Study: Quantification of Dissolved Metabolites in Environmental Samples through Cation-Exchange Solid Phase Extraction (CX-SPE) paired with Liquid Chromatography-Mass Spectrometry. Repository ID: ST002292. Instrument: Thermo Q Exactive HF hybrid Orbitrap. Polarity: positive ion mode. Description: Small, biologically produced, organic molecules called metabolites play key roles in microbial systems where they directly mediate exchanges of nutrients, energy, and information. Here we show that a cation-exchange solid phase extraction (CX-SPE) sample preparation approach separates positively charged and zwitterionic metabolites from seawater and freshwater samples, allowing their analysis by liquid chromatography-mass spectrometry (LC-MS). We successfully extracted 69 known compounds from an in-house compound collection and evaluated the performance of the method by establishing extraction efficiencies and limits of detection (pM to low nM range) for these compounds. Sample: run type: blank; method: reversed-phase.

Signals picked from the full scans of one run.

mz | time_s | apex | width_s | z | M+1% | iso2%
255.011 | 59 | 3.7e5 | 67 | - | - | -
186.956 | 59 | 3.5e5 | 160 | - | - | -
162.007 | 59 | 2.3e5 | 26 | - | - | -
237.032 | 59 | 2.0e5 | 5 | - | - | -
152.107 | 59 | 1.9e5 | 3 | - | - | -
195.992 | 59 | 1.5e5 | 3 | - | - | -
170.118 | 59 | 1.3e5 | 5 | - | - | -
167.963 | 59 | 1.3e5 | 38 | - | - | -
296.971 | 59 | 8.6e4 | 5 | - | - | -
153.066 | 59 | 7.7e4 | 8 | - | - | -
124.041 | 59 | 6.8e4 | 7 | - | - | -
214.002 | 59 | 6.7e4 | 2 | - | - | -
133.968 | 59 | 6.6e4 | 7 | - | - | -
99.008 | 59 | 6.2e4 | 2 | - | - | -
233.967 | 59 | 5.8e4 | 4 | - | - | -
129.020 | 59 | 5.8e4 | 20 | - | - | -
158.118 | 59 | 5.4e4 | 8 | - | - | -
182.081 | 59 | 2.3e5 | 2 | - | - | -
110.522 | 59 | 1.5e5 | 7 | - | - | -
316.053 | 59 | 1.3e5 | 7 | - | - | -
195.959 | 59 | 9.0e4 | 10 | - | - | -
152.035 | 59 | 8.3e4 | 4 | - | - | -
165.055 | 59 | 5.5e4 | 3 | - | - | -
177.055 | 59 | 2.8e5 | 51 | - | - | -
255.944 | 59 | 2.4e5 | 5 | - | - | -
218.975 | 59 | 1.8e5 | 6 | - | - | -
184.003 | 59 | 1.4e5 | 6 | - | - | -
147.990 | 59 | 1.1e5 | 8 | - | - | -
180.990 | 59 | 8.9e4 | 121 | - | - | -
130.526 | 59 | 8.8e4 | 10 | - | - | -
160.987 | 59 | 8.7e4 | 5 | - | - | -
117.960 | 59 | 8.0e4 | 26 | - | - | -
169.960 | 59 | 7.9e4 | 23 | - | - | -
159.113 | 59 | 7.7e4 | 3 | - | - | -
350.012 | 59 | 6.9e4 | 2 | - | - | -
271.917 | 59 | 6.7e4 | 22 | - | - | -
123.081 | 59 | 6.1e4 | 10 | - | - | -
237.018 | 59 | 6.1e4 | 3 | - | - | -
171.959 | 59 | 5.9e4 | 22 | - | - | -
236.985 | 59 | 5.7e4 | 7 | - | - | -
180.045 | 59 | 5.4e4 | 14 | - | - | -
230.048 | 59 | 5.3e4 | 2 | - | - | -
247.013 | 59 | 5.2e4 | 7 | - | - | -
187.108 | 59 | 5.1e4 | 2 | - | - | -
156.138 | 59 | 1.5e5 | 2 | - | - | -
189.060 | 59 | 9.2e4 | 16 | - | - | -
273.955 | 59 | 8.4e4 | 5 | - | - | -
153.949 | 59 | 7.2e4 | 21 | - | - | -
260.002 | 59 | 6.5e4 | 7 | - | - | -
214.253 | 59 | 6.2e4 | 6 | - | - | -
214.918 | 59 | 6.0e4 | 5 | - | - | -
130.017 | 59 | 5.8e4 | 15 | - | - | -
122.020 | 60 | 3.7e5 | 149 | - | - | -
111.021 | 60 | 2.8e5 | 43 | - | - | -
157.047 | 60 | 2.2e5 | 5 | - | - | -
156.066 | 60 | 1.5e5 | 3 | - | - | -
99.014 | 60 | 1.2e5 | 5 | - | - | -
232.928 | 60 | 1.1e5 | 5 | - | - | -
213.925 | 60 | 1.0e5 | 4 | - | - | -
139.963 | 60 | 5.2e4 | 40 | - | - | -
150.014 | 60 | 3.7e5 | 159 | - | - | -
121.086 | 60 | 3.1e5 | 2 | - | - | -
143.068 | 60 | 2.3e5 | 2 | - | - | -
142.086 | 60 | 2.1e5 | 5 | - | - | -
222.113 | 60 | 1.6e5 | 2 | - | - | -
208.575 | 60 | 8.5e4 | 8 | - | - | -
102.533 | 60 | 7.9e4 | 6 | - | - | -
103.076 | 60 | 7.7e4 | 2 | - | - | -
222.973 | 60 | 7.0e4 | 4 | - | - | -
340.072 | 60 | 5.4e4 | 5 | - | - | -
106.066 | 60 | 2.0e5 | 3 | - | - | -
244.050 | 60 | 9.5e4 | 3 | - | - | -
129.044 | 60 | 5.3e4 | 2 | - | - | -
203.023 | 61 | 1.4e5 | 2 | - | - | -
228.032 | 61 | 1.2e5 | 3 | - | - | -
174.055 | 61 | 1.2e5 | 3 | - | - | -
177.552 | 61 | 8.5e4 | 8 | - | - | -
221.033 | 61 | 6.6e4 | 3 | - | - | -
185.559 | 61 | 6.5e4 | 7 | - | - | -
132.066 | 61 | 6.5e4 | 2 | - | - | -
131.547 | 61 | 2.0e5 | 3 | - | - | -
171.055 | 61 | 1.4e5 | 3 | - | - | -
198.044 | 61 | 1.1e5 | 3 | - | - | -
93.045 | 61 | 9.0e4 | 2 | - | - | -
114.965 | 61 | 8.0e4 | 151 | - | - | -
175.028 | 61 | 6.5e4 | 4 | - | - | -
317.996 | 61 | 3.7e5 | 4 | 1 | 13 | -
99.513 | 61 | 2.6e5 | 92 | - | - | -
400.038 | 61 | 2.3e5 | 2 | - | - | -
209.043 | 61 | 1.9e5 | 3 | - | - | -
327.980 | 61 | 1.9e5 | 3 | - | - | -
307.024 | 61 | 1.9e5 | 3 | - | - | -
281.974 | 61 | 1.8e5 | 3 | - | - | -
145.097 | 61 | 1.2e5 | 2 | - | - | -
495.057 | 61 | 1.1e5 | 3 | - | - | -
325.034 | 61 | 9.3e4 | 3 | - | - | -
302.488 | 61 | 8.4e4 | 2 | - | - | -
342.945 | 61 | 8.2e4 | 4 | - | - | -
404.026 | 61 | 7.2e4 | 3 | - | - | -
336.974 | 61 | 6.0e4 | 3 | - | - | -
326.994 | 61 | 5.8e4 | 3 | - | - | -
334.978 | 62 | 2.2e5 | 4 | - | - | -
345.991 | 62 | 1.4e5 | 3 | - | - | -
348.050 | 62 | 1.1e5 | 3 | - | - | -
329.019 | 62 | 9.4e4 | 3 | - | - | -
214.904 | 62 | 9.3e4 | 6 | - | - | -
452.959 | 62 | 8.8e4 | 4 | - | - | -
542.022 | 62 | 7.3e4 | 2 | - | - | -
396.969 | 62 | 7.0e4 | 3 | - | - | -
376.004 | 62 | 6.9e4 | 3 | - | - | -
110.097 | 62 | 6.8e4 | 3 | - | - | -
349.962 | 62 | 6.2e4 | 3 | - | - | -
524.995 | 62 | 6.1e4 | 2 | - | - | -
383.971 | 62 | 5.4e4 | 3 | - | - | -
369.007 | 62 | 3.5e5 | 3 | 1 | 15 | -
380.000 | 62 | 1.4e5 | 3 | - | - | -
97.077 | 62 | 1.3e5 | 2 | - | - | -
313.991 | 62 | 1.2e5 | 4 | - | - | -
246.965 | 62 | 1.2e5 | 4 | - | - | -
112.967 | 62 | 6.7e4 | 8 | - | - | -
439.048 | 62 | 6.6e4 | 2 | - | - | -
306.002 | 62 | 5.9e4 | 3 | - | - | -
157.097 | 62 | 5.5e4 | 4 | - | - | -
171.102 | 62 | 5.5e4 | 5 | - | - | -
157.029 | 62 | 5.1e4 | 13 | - | - | -
141.034 | 62 | 3.4e5 | 2 | - | - | -
272.092 | 62 | 3.4e5 | 2 | - | - | -
144.102 | 62 | 1.6e5 | 3 | - | - | -
184.133 | 62 | 9.6e4 | 4 | - | - | -
99.014 | 62 | 9.6e4 | 4 | - | - | -
355.976 | 62 | 8.4e4 | 3 | - | - | -
150.091 | 62 | 7.7e4 | 6 | - | - | -
456.075 | 62 | 7.5e4 | 2 | - | - | -
332.002 | 62 | 6.8e4 | 3 | - | - | -
224.494 | 62 | 6.4e4 | 2 | - | - | -
678.988 | 62 | 5.8e4 | 2 | - | - | -
346.968 | 62 | 5.8e4 | 3 | - | - | -
505.951 | 62 | 5.7e4 | 3 | - | - | -
315.957 | 62 | 5.6e4 | 3 | - | - | -
194.045 | 62 | 5.6e4 | 3 | - | - | -
166.123 | 62 | 5.2e4 | 2 | - | - | -
172.097 | 63 | 2.6e5 | 3 | - | - | -
113.024 | 63 | 2.4e5 | 3 | - | - | -
137.071 | 63 | 1.3e5 | 3 | - | - | -
154.050 | 63 | 9.9e4 | 3 | - | - | -
237.055 | 63 | 7.8e4 | 4 | - | - | -
112.042 | 63 | 7.8e4 | 2 | - | - | -
150.055 | 63 | 6.7e4 | 6 | - | - | -
187.028 | 63 | 6.4e4 | 1 | - | - | -
133.975 | 63 | 6.1e4 | 8 | - | - | -
181.034 | 63 | 5.4e4 | 8 | - | - | -
398.022 | 63 | 1.3e5 | 2 | - | - | -
116.529 | 63 | 1.2e5 | 2 | - | - | -
196.028 | 63 | 3.0e5 | 3 | - | - | -
173.012 | 63 | 1.6e5 | 3 | - | - | -
128.036 | 63 | 1.5e5 | 3 | - | - | -
119.031 | 63 | 1.5e5 | 3 | - | - | -
107.523 | 63 | 1.1e5 | 2 | - | - | -
210.007 | 63 | 9.6e4 | 3 | - | - | -
139.544 | 63 | 8.6e4 | 2 | - | - | -
102.533 | 63 | 7.9e4 | 4 | - | - | -
214.039 | 64 | 5.2e4 | 2 | - | - | -
144.066 | 64 | 5.1e4 | 3 | - | - | -
212.149 | 64 | 2.4e5 | 2 | - | - | -
101.108 | 64 | 1.8e5 | 2 | - | - | -
169.069 | 64 | 1.6e5 | 2 | - | - | -
279.075 | 64 | 7.5e4 | 2 | - | - | -
177.112 | 64 | 6.4e4 | 1 | - | - | -
115.076 | 64 | 3.8e5 | 3 | - | - | -
412.043 | 64 | 3.3e5 | 2 | - | - | -
135.548 | 64 | 3.0e5 | 3 | - | - | -
453.069 | 64 | 1.7e5 | 2 | - | - | -
165.069 | 64 | 1.6e5 | 2 | - | - | -
128.055 | 64 | 1.5e5 | 4 | - | - | -
133.086 | 64 | 1.5e5 | 3 | - | - | -
214.904 | 64 | 8.8e4 | 5 | - | - | -
95.061 | 64 | 8.7e4 | 2 | - | - | -
222.973 | 64 | 6.3e4 | 6 | - | - | -
226.129 | 64 | 5.6e4 | 3 | - | - | -
424.019 | 64 | 5.4e4 | 2 | - | - | -
147.057 | 65 | 3.7e5 | 2 | - | - | -
205.044 | 65 | 3.7e5 | 2 | - | - | -
272.027 | 65 | 3.6e5 | 2 | - | - | -
232.583 | 65 | 3.5e5 | 3 | 2 | 26 | -
246.070 | 65 | 3.0e5 | 2 | - | - | -
235.596 | 65 | 2.9e5 | 2 | - | - | -
299.091 | 65 | 2.8e5 | 2 | - | - | -
152.128 | 65 | 2.8e5 | 3 | - | - | -
340.117 | 65 | 2.7e5 | 2 | - | - | -
231.084 | 65 | 2.7e5 | 3 | - | - | -
144.052 | 65 | 2.7e5 | 2 | - | - | -
168.059 | 65 | 2.5e5 | 2 | - | - | -
154.098 | 65 | 2.3e5 | 2 | - | - | -
231.000 | 65 | 2.2e5 | 2 | - | - | -
221.075 | 65 | 2.1e5 | 2 | - | - | -
137.046 | 65 | 2.1e5 | 2 | - | - | -
317.101 | 65 | 1.8e5 | 2 | - | - | -
234.077 | 65 | 1.5e5 | 3 | - | - | -
251.076 | 65 | 1.5e5 | 2 | - | - | -
232.081 | 65 | 1.5e5 | 2 | - | - | -
223.054 | 65 | 1.5e5 | 2 | - | - | -
153.057 | 65 | 1.4e5 | 2 | - | - | -
287.052 | 65 | 1.4e5 | 3 | - | - | -
127.058 | 65 | 1.3e5 | 3 | - | - | -
117.091 | 65 | 1.3e5 | 3 | - | - | -
261.144 | 65 | 1.2e5 | 2 | - | - | -
249.011 | 65 | 1.1e5 | 2 | - | - | -
103.026 | 65 | 1.1e5 | 2 | - | - | -
267.048 | 65 | 1.1e5 | 2 | - | - | -
345.096 | 65 | 1.1e5 | 2 | - | - | -
155.560 | 65 | 1.0e5 | 2 | - | - | -
150.049 | 65 | 1.0e5 | 2 | - | - | -
277.104 | 65 | 1.0e5 | 2 | - | - | -
297.081 | 65 | 9.9e4 | 2 | - | - | -
112.031 | 65 | 9.0e4 | 3 | - | - | -
183.087 | 65 | 8.7e4 | 1 | - | - | -
256.590 | 65 | 8.5e4 | 1 | - | - | -
376.094 | 65 | 8.3e4 | 1 | - | - | -
275.998 | 65 | 8.1e4 | 2 | - | - | -
126.543 | 65 | 8.0e4 | 2 | - | - | -
244.032 | 65 | 7.9e4 | 2 | - | - | -
187.033 | 65 | 7.8e4 | 2 | - | - | -
105.528 | 65 | 7.5e4 | 2 | - | - | -
210.049 | 65 | 6.7e4 | 2 | - | - | -
428.015 | 65 | 6.5e4 | 2 | - | - | -
171.579 | 65 | 6.4e4 | 2 | - | - | -
148.551 | 65 | 6.3e4 | 2 | - | - | -
261.998 | 65 | 6.2e4 | 3 | - | - | -
171.063 | 65 | 5.8e4 | 3 | - | - | -
136.087 | 65 | 3.6e5 | 2 | - | - | -
219.054 | 65 | 2.3e5 | 3 | - | - | -
167.068 | 65 | 2.2e5 | 3 | - | - | -
112.076 | 65 | 1.8e5 | 4 | - | - | -
138.566 | 65 | 1.6e5 | 2 | - | - | -
116.547 | 65 | 1.6e5 | 4 | - | - | -
254.160 | 65 | 1.6e5 | 3 | - | - | -
212.069 | 65 | 1.5e5 | 2 | - | - | -
180.160 | 65 | 1.4e5 | 3 | - | - | -
289.030 | 65 | 1.1e5 | 2 | - | - | -
110.522 | 65 | 1.1e5 | 2 | - | - | -
132.544 | 65 | 1.1e5 | 3 | - | - | -
168.066 | 65 | 1.0e5 | 2 | - | - | -
248.003 | 65 | 1.0e5 | 2 | - | - | -
172.102 | 65 | 9.7e4 | 2 | - | - | -
264.036 | 65 | 9.4e4 | 3 | - | - | -
308.016 | 65 | 7.7e4 | 3 | - | - | -
179.064 | 65 | 6.5e4 | 12 | - | - | -
237.060 | 65 | 5.5e4 | 2 | - | - | -
154.123 | 65 | 1.7e5 | 3 | - | - | -
209.102 | 65 | 1.5e5 | 3 | - | - | -
155.068 | 65 | 1.4e5 | 3 | - | - | -
246.026 | 65 | 1.2e5 | 3 | - | - | -
340.007 | 65 | 8.7e4 | 2 | - | - | -
257.186 | 65 | 6.2e4 | 1 | - | - | -
129.055 | 65 | 5.4e4 | 3 | - | - | -
191.139 | 66 | 1.9e5 | 2 | - | - | -
245.096 | 66 | 5.9e4 | 25 | - | - | -
113.060 | 66 | 2.3e5 | 6 | - | - | -
225.135 | 66 | 2.0e5 | 2 | - | - | -
168.102 | 66 | 8.3e4 | 6 | - | - | -
189.066 | 67 | 1.7e5 | 5 | - | - | -
110.522 | 67 | 1.6e5 | 2 | - | - | -
218.012 | 67 | 8.1e4 | 3 | - | - | -
110.099 | 67 | 8.0e4 | 3 | - | - | -
109.092 | 67 | 1.4e5 | 3 | - | - | -
163.050 | 67 | 8.0e4 | 2 | - | - | -
126.119 | 67 | 6.6e4 | 3 | - | - | -
110.522 | 67 | 1.3e5 | 4 | - | - | -
172.124 | 67 | 6.4e4 | 3 | - | - | -
108.086 | 67 | 6.1e4 | 3 | - | - | -
340.072 | 67 | 5.3e4 | 14 | - | - | -
186.113 | 68 | 1.3e5 | 4 | - | - | -
302.001 | 68 | 7.8e4 | 3 | - | - | -
204.123 | 68 | 6.7e4 | 3 | - | - | -
354.033 | 68 | 6.1e4 | 60 | - | - | -
348.033 | 68 | 3.1e5 | 3 | 1 | 16 | -
120.081 | 68 | 2.9e5 | 3 | - | - | -
325.017 | 68 | 2.4e5 | 3 | - | - | -
130.967 | 68 | 1.5e5 | 4 | - | - | -
322.979 | 68 | 1.1e5 | 3 | - | - | -
99.014 | 68 | 9.5e4 | 10 | - | - | -
283.990 | 68 | 8.8e4 | 3 | - | - | -
318.983 | 68 | 7.5e4 | 3 | - | - | -
135.055 | 68 | 5.1e4 | 4 | - | - | -
125.060 | 68 | 9.3e4 | 10 | - | - | -
175.535 | 68 | 6.2e4 | 20 | - | - | -
157.086 | 68 | 5.6e4 | 5 | - | - | -
183.063 | 69 | 6.5e4 | 4 | - | - | -
353.012 | 69 | 5.4e4 | 3 | - | - | -
225.524 | 69 | 5.2e4 | 13 | - | - | -
139.087 | 69 | 5.1e4 | 8 | - | - | -
214.904 | 69 | 1.0e5 | 8 | - | - | -
156.102 | 69 | 1.2e5 | 5 | - | - | -
168.565 | 69 | 9.4e4 | 10 | - | - | -
146.118 | 69 | 5.7e4 | 2 | - | - | -
201.124 | 69 | 5.7e4 | 3 | - | - | -
126.092 | 69 | 1.3e5 | 3 | - | - | -
171.063 | 69 | 9.3e4 | 2 | - | - | -
150.055 | 70 | 6.0e4 | 2 | - | - | -
185.559 | 70 | 5.6e4 | 12 | - | - | -
253.577 | 70 | 5.3e4 | 15 | - | - | -
148.112 | 70 | 5.1e4 | 25 | - | - | -
122.097 | 70 | 3.4e5 | 4 | - | - | -
136.076 | 70 | 3.3e5 | 3 | - | - | -
183.989 | 70 | 7.2e4 | 13 | - | - | -
102.533 | 70 | 7.9e4 | 4 | - | - | -
103.087 | 71 | 2.4e5 | 3 | - | - | -
97.515 | 71 | 9.0e4 | 122 | - | - | -
273.955 | 71 | 6.4e4 | 16 | - | - | -
181.064 | 71 | 5.8e4 | 2 | - | - | -
124.076 | 71 | 2.4e5 | 4 | - | - | -
127.076 | 71 | 1.3e5 | 4 | - | - | -
149.955 | 71 | 6.7e4 | 2 | - | - | -
151.953 | 71 | 6.6e4 | 3 | - | - | -
110.522 | 71 | 1.1e5 | 3 | - | - | -
165.112 | 72 | 2.9e5 | 3 | - | - | -
187.094 | 72 | 2.2e5 | 3 | - | - | -
210.170 | 72 | 1.6e5 | 3 | - | - | -
141.047 | 72 | 1.0e5 | 17 | - | - | -
182.139 | 72 | 8.2e4 | 3 | - | - | -
263.926 | 72 | 5.2e4 | 12 | - | - | -
103.076 | 72 | 5.1e4 | 2 | - | - | -
119.061 | 72 | 1.3e5 | 3 | - | - | -
130.050 | 72 | 5.6e4 | 4 | - | - | -
140.071 | 73 | 6.5e4 | 17 | - | - | -
130.017 | 73 | 5.4e4 | 40 | - | - | -
117.091 | 73 | 3.7e5 | 3 | - | - | -
219.054 | 73 | 1.2e5 | 5 | - | - | -
116.547 | 73 | 1.0e5 | 6 | - | - | -
187.050 | 73 | 8.1e4 | 3 | - | - | -
277.098 | 73 | 6.4e4 | 13 | - | - | -
96.053 | 73 | 3.1e5 | 165 | - | - | -
152.128 | 73 | 2.2e5 | 3 | - | - | -
129.044 | 74 | 8.4e4 | 3 | - | - | -
237.075 | 74 | 8.2e4 | 15 | - | - | -
152.038 | 74 | 5.4e4 | 6 | - | - | -
188.023 | 74 | 2.3e5 | 3 | - | - | -
216.054 | 74 | 6.6e4 | 3 | - | - | -
146.997 | 74 | 6.2e4 | 3 | - | - | -
226.053 | 74 | 6.1e4 | 29 | - | - | -
218.995 | 74 | 5.6e4 | 3 | - | - | -
239.070 | 74 | 5.2e4 | 3 | - | - | -
203.023 | 75 | 3.7e5 | 3 | 1 | 8 | -
183.113 | 75 | 2.5e5 | 3 | - | - | -
170.013 | 75 | 1.8e5 | 3 | - | - | -
244.049 | 75 | 1.7e5 | 3 | - | - | -
211.039 | 75 | 1.5e5 | 3 | - | - | -
230.048 | 75 | 1.4e5 | 3 | - | - | -
221.033 | 75 | 1.1e5 | 3 | - | - | -
198.044 | 75 | 9.5e4 | 3 | - | - | -
266.161 | 75 | 9.0e4 | 3 | - | - | -
117.536 | 75 | 7.4e4 | 3 | - | - | -
207.044 | 75 | 7.1e4 | 3 | - | - | -
165.007 | 75 | 6.2e4 | 2 | - | - | -
108.531 | 75 | 5.9e4 | 2 | - | - | -
166.050 | 75 | 1.8e5 | 4 | - | - | -
120.039 | 75 | 1.1e5 | 3 | - | - | -
206.067 | 75 | 9.3e4 | 3 | - | - | -
188.032 | 75 | 8.5e4 | 4 | - | - | -
235.998 | 75 | 6.2e4 | 3 | - | - | -
175.028 | 75 | 5.2e4 | 2 | - | - | -
232.058 | 75 | 1.2e5 | 3 | - | - | -
155.070 | 75 | 6.1e4 | 7 | - | - | -
148.039 | 76 | 1.8e5 | 4 | - | - | -
128.055 | 76 | 1.1e5 | 5 | - | - | -
200.071 | 76 | 6.1e4 | 4 | - | - | -
139.563 | 76 | 5.6e4 | 3 | - | - | -
242.070 | 76 | 5.6e4 | 3 | - | - | -
173.071 | 76 | 3.4e5 | 6 | 1 | 11 | -
119.049 | 76 | 3.0e5 | 2 | - | - | -
138.055 | 76 | 2.6e5 | 3 | - | - | -
107.542 | 76 | 2.0e5 | 2 | - | - | -
180.102 | 76 | 1.4e5 | 4 | - | - | -
201.044 | 76 | 1.2e5 | 2 | - | - | -
139.073 | 76 | 1.1e5 | 2 | - | - | -
98.536 | 76 | 6.7e4 | 2 | - | - | -
110.044 | 76 | 5.2e4 | 2 | - | - | -
197.100 | 76 | 1.1e5 | 2 | - | - | -
130.557 | 76 | 1.1e5 | 3 | - | - | -
189.066 | 76 | 9.9e4 | 3 | - | - | -
99.081 | 77 | 2.9e5 | 3 | - | - | -
129.062 | 77 | 2.3e5 | 3 | - | - | -
120.057 | 77 | 1.7e5 | 3 | - | - | -
141.089 | 77 | 1.5e5 | 3 | - | - | -
140.570 | 77 | 1.4e5 | 3 | - | - | -
321.159 | 77 | 1.1e5 | 2 | - | - | -
206.085 | 77 | 1.0e5 | 2 | - | - | -
101.097 | 77 | 6.0e4 | 4 | - | - | -
221.070 | 77 | 3.4e5 | 3 | - | - | -
219.032 | 77 | 1.8e5 | 3 | - | - | -
158.594 | 77 | 6.8e4 | 2 | - | - | -
136.051 | 77 | 6.2e4 | 3 | - | - | -
226.599 | 77 | 5.3e4 | 2 | - | - | -
117.555 | 77 | 5.1e4 | 2 | - | - | -
111.081 | 78 | 2.2e5 | 5 | - | - | -
245.070 | 78 | 1.8e5 | 3 | - | - | -
141.062 | 78 | 1.7e5 | 3 | - | - | -
135.044 | 78 | 1.3e5 | 4 | - | - | -
132.057 | 78 | 9.3e4 | 3 | - | - | -
206.175 | 78 | 2.8e5 | 3 | - | - | -
